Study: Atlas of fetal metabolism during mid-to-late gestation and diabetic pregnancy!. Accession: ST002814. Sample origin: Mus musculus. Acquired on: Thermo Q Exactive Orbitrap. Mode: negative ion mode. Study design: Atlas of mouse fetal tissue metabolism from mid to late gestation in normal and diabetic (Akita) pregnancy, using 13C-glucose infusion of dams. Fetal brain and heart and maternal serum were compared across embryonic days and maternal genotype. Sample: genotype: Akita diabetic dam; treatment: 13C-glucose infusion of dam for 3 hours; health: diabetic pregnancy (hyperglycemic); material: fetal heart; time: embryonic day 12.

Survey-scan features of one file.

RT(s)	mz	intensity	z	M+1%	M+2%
482	134.076	3.0e4	-	-	-
482	463.151	2.8e4	-	-	-
482	281.248	2.3e4	-	-	-
482	213.077	2.0e4	-	-	-
485	334.124	1.8e5	-	-	-
485	132.023	1.7e5	-	-	-
485	132.034	1.6e5	-	-	-
485	178.053	1.4e5	-	-	-
485	301.064	1.1e5	-	-	-
485	89.042	1.0e5	-	-	-
485	302.068	8.0e4	-	-	-
485	133.037	6.2e4	-	-	-
485	134.018	5.6e4	-	-	-
485	134.052	4.6e4	-	-	-
485	132.037	4.6e4	-	-	-
485	646.216	3.8e4	-	-	-
485	133.036	3.8e4	-	-	-
485	462.148	3.8e4	-	-	-
485	217.082	3.6e4	-	-	-
485	182.929	3.3e4	-	-	-
485	382.099	3.1e4	-	-	-
485	414.096	2.2e4	-	-	-
488	174.031	1.9e5	-	-	-
488	316.098	1.6e5	-	-	-
488	174.033	1.5e5	-	-	-
488	116.005	1.2e5	-	-	-
488	175.036	1.1e5	-	-	-
488	131.081	8.8e4	-	-	-
488	317.102	7.9e4	-	-	-
488	174.070	6.7e4	-	-	-
488	115.021	6.6e4	-	-	-
488	174.055	6.6e4	-	-	-
488	357.105	5.7e4	-	-	-
488	303.071	5.1e4	-	-	-
488	321.086	4.8e4	-	-	-
488	174.024	4.4e4	-	-	-
488	90.046	4.2e4	-	-	-
488	136.039	3.5e4	-	-	-
488	304.074	3.4e4	-	-	-
488	631.197	3.3e4	-	-	-
488	206.008	3.3e4	-	-	-
488	116.025	2.9e4	-	-	-
488	209.008	2.5e4	-	-	-
491	174.066	1.8e5	1	16	-
491	289.056	1.5e5	-	-	-
491	343.117	8.4e4	-	-	-
491	71.012	7.8e4	-	-	-
491	329.059	6.9e4	-	-	-
491	159.028	6.5e4	-	-	-
491	243.098	6.2e4	-	-	-
491	191.049	5.2e4	-	-	-
491	374.084	5.1e4	-	-	-
491	191.009	5.1e4	-	-	-
491	132.019	5.0e4	-	-	-
491	134.053	4.1e4	-	-	-
491	265.067	3.7e4	-	-	-
491	330.062	3.6e4	-	-	-
491	449.135	3.4e4	-	-	-
491	184.951	2.7e4	-	-	-
491	320.061	2.2e4	-	-	-
491	182.946	1.9e4	-	-	-
495	300.048	1.6e5	1	18	-
495	384.077	1.4e5	1	16	-
495	290.059	8.2e4	-	-	-
495	190.989	6.8e4	-	-	-
495	155.014	6.0e4	-	-	-
495	346.038	5.9e4	-	-	-
495	337.077	5.5e4	-	-	-
495	392.095	4.7e4	-	-	-
495	397.128	4.0e4	-	-	-
495	344.120	4.0e4	-	-	-
495	156.017	3.9e4	-	-	-
495	306.050	3.9e4	-	-	-
495	284.038	3.6e4	-	-	-
495	283.097	3.4e4	-	-	-
495	474.144	3.0e4	-	-	-
495	129.022	2.6e4	-	-	-
495	187.986	2.6e4	-	-	-
495	314.118	2.4e4	-	-	-
495	196.022	1.8e4	-	-	-
495	468.127	1.4e4	-	-	-
498	304.043	9.7e4	-	-	-
498	83.012	6.3e4	-	-	-
498	308.098	6.2e4	-	-	-
498	364.049	5.7e4	-	-	-
498	305.046	3.9e4	-	-	-
498	208.045	3.6e4	-	-	-
498	162.039	3.0e4	-	-	-
498	310.104	3.0e4	-	-	-
498	426.160	2.6e4	-	-	-
498	420.117	2.3e4	-	-	-
498	311.108	2.1e4	-	-	-
498	180.065	1.6e4	-	-	-
498	390.980	1.4e4	-	-	-
498	169.086	1.2e4	-	-	-
501	487.098	1.8e5	1	13	-
501	99.007	1.3e5	-	-	-
501	280.103	1.2e5	-	-	-
501	122.023	1.2e5	-	-	-
501	304.060	1.0e5	-	-	-
